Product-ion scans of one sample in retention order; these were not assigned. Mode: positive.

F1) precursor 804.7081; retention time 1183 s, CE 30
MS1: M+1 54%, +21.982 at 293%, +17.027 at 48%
639.147=0.42
379.857=0.42
297.042=0.43
184.074=1.00

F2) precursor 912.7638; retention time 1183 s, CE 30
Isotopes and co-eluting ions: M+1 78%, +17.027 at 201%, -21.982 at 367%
912.767=1.00
845.397=0.28
601.518=0.31
486.691=0.26
470.120=0.31
149.133=0.36
121.102=0.44
119.086=0.32
109.101=0.49
107.085=0.31
97.101=0.40

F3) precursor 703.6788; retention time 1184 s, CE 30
647.191=0.68
286.223=0.67
269.996=0.61
133.086=0.84
89.060=1.00

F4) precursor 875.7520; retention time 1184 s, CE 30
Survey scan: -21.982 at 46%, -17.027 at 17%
603.536=0.50
591.502=0.45
589.515=0.70
577.500=0.55
575.501=0.57
563.497=0.65
291.682=0.37
184.073=1.00
161.132=0.34
135.117=0.63
133.101=0.40
121.101=0.97
119.086=0.64
107.085=0.48
105.070=0.33
97.101=0.45
95.086=0.98
93.070=0.62

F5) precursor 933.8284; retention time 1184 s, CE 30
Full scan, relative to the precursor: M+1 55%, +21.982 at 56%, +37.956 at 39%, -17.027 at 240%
617.548=0.61
615.527=0.49
603.530=1.00
587.505=0.83
382.046=0.33
135.116=0.66
121.101=0.54
119.086=0.41
109.101=0.65
107.085=0.28

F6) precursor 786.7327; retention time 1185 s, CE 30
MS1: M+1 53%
184.073=0.46
102.127=0.22
88.112=1.00
84.107=0.09

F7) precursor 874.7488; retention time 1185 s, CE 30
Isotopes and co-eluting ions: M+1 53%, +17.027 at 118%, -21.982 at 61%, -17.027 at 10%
589.492=0.47
587.502=0.56
575.503=0.51
439.435=0.34
330.757=0.39
277.217=0.37
184.074=1.00
135.117=0.41
121.101=0.47
115.016=0.37
109.101=0.43
95.085=0.84

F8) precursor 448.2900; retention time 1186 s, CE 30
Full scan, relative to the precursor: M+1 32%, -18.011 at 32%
288.383=0.07
158.637=0.07
155.176=0.07
102.128=0.15
88.112=1.00

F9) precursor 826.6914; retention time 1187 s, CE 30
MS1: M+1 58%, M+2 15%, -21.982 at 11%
737.253=0.40
585.480=0.63
535.468=0.56
509.448=0.49
508.444=1.00
185.132=0.37
184.074=0.52
135.117=0.51
131.085=0.39
121.102=0.77
119.086=0.54
109.101=0.46
105.070=0.43
102.138=0.37
96.090=0.41
95.086=0.85
93.070=0.42
91.054=0.58

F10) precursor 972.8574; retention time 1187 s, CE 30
670.492=0.41
416.284=0.20
353.821=0.22
283.281=0.17
282.280=0.24
190.130=0.18
161.928=0.19
150.117=0.17
102.127=1.00

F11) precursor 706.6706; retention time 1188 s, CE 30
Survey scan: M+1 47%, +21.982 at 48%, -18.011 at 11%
688.657=0.67
470.040=0.60
102.127=1.00
92.553=0.65
74.368=0.74

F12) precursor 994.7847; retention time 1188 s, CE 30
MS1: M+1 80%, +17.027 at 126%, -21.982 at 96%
669.671=0.37
587.540=0.48
310.312=1.00
202.865=0.30
180.189=0.32
154.817=0.28

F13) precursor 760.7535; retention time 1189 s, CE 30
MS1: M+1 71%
480.120=0.27
265.751=0.31
225.166=0.32
184.074=0.57
133.086=0.51
119.020=0.27
102.128=1.00
88.112=0.69

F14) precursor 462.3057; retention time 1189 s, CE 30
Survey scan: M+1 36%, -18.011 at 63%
242.388=0.12
112.827=0.11
102.128=0.50
101.075=0.12
100.711=0.15
88.112=1.00
54.131=0.13

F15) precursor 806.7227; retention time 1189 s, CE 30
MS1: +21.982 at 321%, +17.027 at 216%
773.421=0.34
619.697=0.35
184.073=1.00
106.031=0.34
88.112=0.99

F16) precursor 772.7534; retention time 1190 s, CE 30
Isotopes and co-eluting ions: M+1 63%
615.103=0.05
471.662=0.05
341.812=0.04
184.073=0.24
88.112=1.00

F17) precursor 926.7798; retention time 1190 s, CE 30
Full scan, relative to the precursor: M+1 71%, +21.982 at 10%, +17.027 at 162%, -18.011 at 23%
641.516=0.43
615.534=0.44
591.529=0.54
589.516=1.00
277.220=0.42
184.073=0.91
174.128=0.35
162.111=0.41
135.117=0.56
123.117=0.44
121.101=0.55
109.101=0.80
97.102=0.41

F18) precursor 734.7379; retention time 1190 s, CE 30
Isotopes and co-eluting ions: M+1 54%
182.478=0.12
173.409=0.12
163.794=0.10
102.128=0.80
88.112=1.00
80.363=0.11

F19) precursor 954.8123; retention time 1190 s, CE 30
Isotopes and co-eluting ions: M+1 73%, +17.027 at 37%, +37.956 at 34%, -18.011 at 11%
617.552=1.00
224.046=0.44
201.163=0.55
182.121=0.41
145.101=0.47
105.070=0.53

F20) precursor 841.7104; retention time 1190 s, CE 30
549.479=0.33
547.464=0.43
544.444=0.39
295.761=0.26
184.072=0.38
121.101=0.63
112.986=0.27
110.104=0.30
109.101=0.45
107.085=0.31
95.085=1.00
93.070=0.34

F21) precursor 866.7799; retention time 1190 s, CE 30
661.437=0.64
599.470=0.53
592.542=0.57
591.527=0.68
570.454=0.58
550.492=0.84
495.267=0.98
184.073=0.64
135.117=0.62
133.038=0.49
123.117=1.00
109.101=0.84
107.086=0.63
97.101=0.53
95.085=0.79

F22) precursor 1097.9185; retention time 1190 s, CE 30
853.592=0.12
603.530=1.00
488.928=0.14
428.102=0.13
311.775=0.12
310.310=0.25
265.254=0.13

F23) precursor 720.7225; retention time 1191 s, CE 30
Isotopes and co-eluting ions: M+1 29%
655.031=0.11
293.018=0.10
88.112=1.00
83.717=0.10

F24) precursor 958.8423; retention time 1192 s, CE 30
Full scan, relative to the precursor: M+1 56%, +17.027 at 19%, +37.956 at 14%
551.509=1.00
102.128=0.58

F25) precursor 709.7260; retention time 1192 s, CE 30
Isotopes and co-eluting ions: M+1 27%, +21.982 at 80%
692.695=0.32
479.232=0.25
413.418=0.24
401.396=0.22
387.326=0.23
315.363=0.21
137.097=0.24
117.835=0.21
97.880=0.19
88.112=1.00

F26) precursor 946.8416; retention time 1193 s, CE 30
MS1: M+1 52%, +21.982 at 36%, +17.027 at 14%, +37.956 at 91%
663.455=0.62
603.523=0.41
293.213=0.46
135.117=0.36
109.101=0.41
102.128=1.00

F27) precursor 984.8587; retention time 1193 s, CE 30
591.529=0.04
578.523=0.16
577.636=0.05
577.519=1.00
507.561=0.03
311.313=0.03
310.310=0.28
296.295=0.09
135.117=0.04
123.117=0.03
121.101=0.05
109.101=0.06

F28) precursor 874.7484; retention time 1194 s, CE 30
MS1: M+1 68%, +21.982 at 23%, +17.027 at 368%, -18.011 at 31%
733.699=0.61
601.516=0.42
589.495=0.51
577.518=0.55
563.504=0.34
535.475=0.55
305.038=0.33
279.856=0.28
192.974=0.31
184.074=0.67
180.018=0.32
135.117=0.55
121.101=0.37
109.101=0.68
107.085=0.40
102.128=0.64
95.085=1.00

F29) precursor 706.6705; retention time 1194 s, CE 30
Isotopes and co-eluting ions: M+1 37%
495.269=0.48
415.584=0.45
88.112=1.00

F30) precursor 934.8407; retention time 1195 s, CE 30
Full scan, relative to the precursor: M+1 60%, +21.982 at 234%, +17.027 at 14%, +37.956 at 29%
615.532=0.70
605.552=1.00
603.532=0.91
601.526=0.61
587.504=0.45
403.703=0.32
277.216=0.63
261.222=0.50
140.895=0.35
123.116=0.65
121.101=0.49
109.101=0.55
107.086=0.40
102.128=0.56

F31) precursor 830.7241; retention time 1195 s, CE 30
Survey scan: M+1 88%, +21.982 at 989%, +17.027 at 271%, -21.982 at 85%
562.501=0.40
533.451=0.42
379.254=0.36
184.073=1.00
133.102=0.38
123.116=0.65
121.101=0.36
95.085=0.57

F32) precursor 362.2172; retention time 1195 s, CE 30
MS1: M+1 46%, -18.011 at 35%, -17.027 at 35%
341.256=0.25
187.216=0.26
88.112=1.00
86.933=0.24
68.879=0.31

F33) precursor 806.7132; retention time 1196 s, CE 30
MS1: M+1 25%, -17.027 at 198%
682.112=0.37
389.447=0.45
184.073=1.00
114.886=0.34
88.112=0.50

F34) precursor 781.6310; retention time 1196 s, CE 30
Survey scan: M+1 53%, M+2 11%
781.631=1.00
555.441=0.06
541.420=0.05
533.460=0.05
513.388=0.04
429.330=0.04
184.074=0.04
141.958=0.03
118.122=0.05
102.127=0.05

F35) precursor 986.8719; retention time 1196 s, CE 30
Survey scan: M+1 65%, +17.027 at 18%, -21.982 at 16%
671.271=0.46
579.524=0.78
578.521=1.00
357.449=0.45

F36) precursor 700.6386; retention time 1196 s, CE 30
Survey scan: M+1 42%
577.802=0.92
317.157=0.74
152.044=0.77
95.086=1.00

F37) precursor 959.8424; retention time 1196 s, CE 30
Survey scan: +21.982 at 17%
917.679=0.13
300.938=0.13
249.305=0.16
102.127=1.00

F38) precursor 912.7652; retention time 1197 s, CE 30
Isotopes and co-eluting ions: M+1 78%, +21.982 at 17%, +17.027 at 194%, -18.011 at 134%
630.520=0.87
577.517=0.97
326.278=0.75
325.275=0.85
285.222=0.99
277.215=0.73
267.210=0.67
207.174=0.79
201.162=0.54
199.148=0.67
159.117=0.56
151.149=0.52
149.133=0.86
147.116=0.65
145.101=0.81
135.117=0.88
133.101=0.86
131.085=1.00
121.101=0.72
109.101=0.74
107.085=0.87
102.128=0.97

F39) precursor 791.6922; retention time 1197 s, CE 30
375.723=0.74
326.895=0.74
97.942=0.79
95.086=1.00
84.034=0.94

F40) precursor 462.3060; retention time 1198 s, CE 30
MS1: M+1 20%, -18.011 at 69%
102.128=0.49
88.112=1.00
74.096=0.11
50.936=0.10

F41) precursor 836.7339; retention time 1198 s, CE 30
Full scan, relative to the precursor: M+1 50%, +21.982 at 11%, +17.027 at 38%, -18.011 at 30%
598.396=0.33
226.859=0.25
135.118=0.35
88.112=1.00
87.878=0.27

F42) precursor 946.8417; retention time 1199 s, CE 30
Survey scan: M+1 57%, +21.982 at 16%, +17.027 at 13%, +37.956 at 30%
629.557=0.67
293.211=0.92
109.101=0.56
102.128=1.00

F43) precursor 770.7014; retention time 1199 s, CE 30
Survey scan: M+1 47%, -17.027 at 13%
488.379=0.77
425.859=0.61
295.340=0.65
184.074=1.00

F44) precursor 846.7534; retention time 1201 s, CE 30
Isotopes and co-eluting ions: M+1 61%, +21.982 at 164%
839.551=0.75
561.484=0.85
295.859=0.58
184.074=1.00
182.227=0.64

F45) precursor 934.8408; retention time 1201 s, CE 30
702.773=0.33
666.467=0.56
665.453=0.42
632.478=1.00
617.548=0.64
616.539=0.73
610.498=0.37
603.525=0.74
602.522=0.53
600.247=0.38
589.515=0.48
311.297=0.39
135.117=0.36
121.101=0.56
109.101=0.52

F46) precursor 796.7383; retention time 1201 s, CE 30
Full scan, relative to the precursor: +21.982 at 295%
402.118=0.34
335.784=0.35
224.981=0.34
224.015=0.30
114.044=0.35
102.128=0.38
88.112=1.00

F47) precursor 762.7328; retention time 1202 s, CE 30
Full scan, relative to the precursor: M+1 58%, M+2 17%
88.112=1.00

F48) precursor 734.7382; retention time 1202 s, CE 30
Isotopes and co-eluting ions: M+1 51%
88.112=1.00

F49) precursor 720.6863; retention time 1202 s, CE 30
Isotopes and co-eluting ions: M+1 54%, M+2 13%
599.907=0.47
341.298=0.53
221.031=0.50
158.826=0.47
111.116=0.47
97.101=0.70
88.112=1.00

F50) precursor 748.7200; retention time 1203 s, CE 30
102.127=1.00
88.112=0.03

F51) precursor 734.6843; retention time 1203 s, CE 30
102.128=0.02
88.112=1.00

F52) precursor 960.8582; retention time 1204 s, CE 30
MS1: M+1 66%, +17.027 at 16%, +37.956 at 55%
809.161=0.28
629.524=0.35
615.538=0.38
601.522=0.33
514.160=0.25
154.873=0.26
133.101=0.31
109.101=0.49
102.128=1.00

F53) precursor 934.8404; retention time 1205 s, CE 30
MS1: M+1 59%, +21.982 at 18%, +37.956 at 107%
618.560=0.75
617.556=1.00
604.535=0.83
589.522=0.84
419.936=0.56
317.924=0.47
248.014=0.50
149.983=0.50
135.117=0.56
102.128=0.70

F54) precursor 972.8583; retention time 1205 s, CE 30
667.565=0.49
644.142=0.55
565.518=0.83
205.199=0.47
102.979=0.55
102.128=1.00

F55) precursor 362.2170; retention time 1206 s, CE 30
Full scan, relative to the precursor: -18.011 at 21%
157.663=0.26
102.128=0.33
90.630=0.27
88.112=1.00
83.625=0.27
60.069=0.28
50.208=0.26

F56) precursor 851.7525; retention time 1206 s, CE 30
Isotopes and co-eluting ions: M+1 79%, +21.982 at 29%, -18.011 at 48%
576.507=0.69
325.276=0.54
242.781=0.55
193.893=0.47
137.133=0.78
135.117=0.63
123.116=0.51
121.101=0.56
119.086=0.53
109.101=1.00
102.127=0.65
95.086=0.68

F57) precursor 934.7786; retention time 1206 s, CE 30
871.289=0.29
619.560=0.33
618.553=0.98
617.552=0.87
616.542=0.74
603.529=1.00
602.529=0.63
589.523=0.55
244.784=0.27
220.177=0.27
123.117=0.35
121.102=0.39
109.101=0.28
102.127=0.45

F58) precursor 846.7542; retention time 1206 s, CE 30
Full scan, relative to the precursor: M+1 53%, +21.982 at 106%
668.333=0.69
578.422=0.64
294.076=0.64
281.789=0.72
184.074=1.00
149.822=0.66

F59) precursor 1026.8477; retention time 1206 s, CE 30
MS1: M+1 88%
619.560=0.87
618.554=1.00
617.552=0.32
311.316=0.28
310.311=0.39
186.865=0.09
109.101=0.13

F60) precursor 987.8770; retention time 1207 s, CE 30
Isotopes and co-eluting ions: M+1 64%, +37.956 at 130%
850.038=1.00
796.919=0.90
587.500=0.96
505.695=0.85
156.858=0.90

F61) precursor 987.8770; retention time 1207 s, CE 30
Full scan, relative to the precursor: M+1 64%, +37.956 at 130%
580.538=1.00
293.872=0.36
156.127=0.37
150.016=0.40

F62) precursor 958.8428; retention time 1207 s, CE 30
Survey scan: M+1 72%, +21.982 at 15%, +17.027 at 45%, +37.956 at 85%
627.532=1.00
617.541=0.71
373.712=0.48
233.823=0.46
149.132=0.58
121.101=0.67

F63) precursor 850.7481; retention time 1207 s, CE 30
603.539=0.44
591.539=0.66
575.502=0.59
563.502=0.54
549.488=0.75
495.336=0.36
337.278=0.38
286.223=0.58
285.219=0.90
267.211=0.50
151.150=0.44
123.117=0.46
109.101=1.00
102.128=1.00
95.085=0.75
89.115=0.61

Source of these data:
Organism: Caenorhabditis elegans
Acquired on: Thermo Orbitrap ID-X Tribrid
Study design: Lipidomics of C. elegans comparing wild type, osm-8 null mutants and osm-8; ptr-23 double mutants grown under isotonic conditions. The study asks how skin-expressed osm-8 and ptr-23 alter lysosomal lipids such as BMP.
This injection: medium: NGM plates with OP50, 51 mM NaCl; method: positive mode lipidomics, C18; material: whole worms (day 1 adults); genotype: wild type; time: day 1 adult
Data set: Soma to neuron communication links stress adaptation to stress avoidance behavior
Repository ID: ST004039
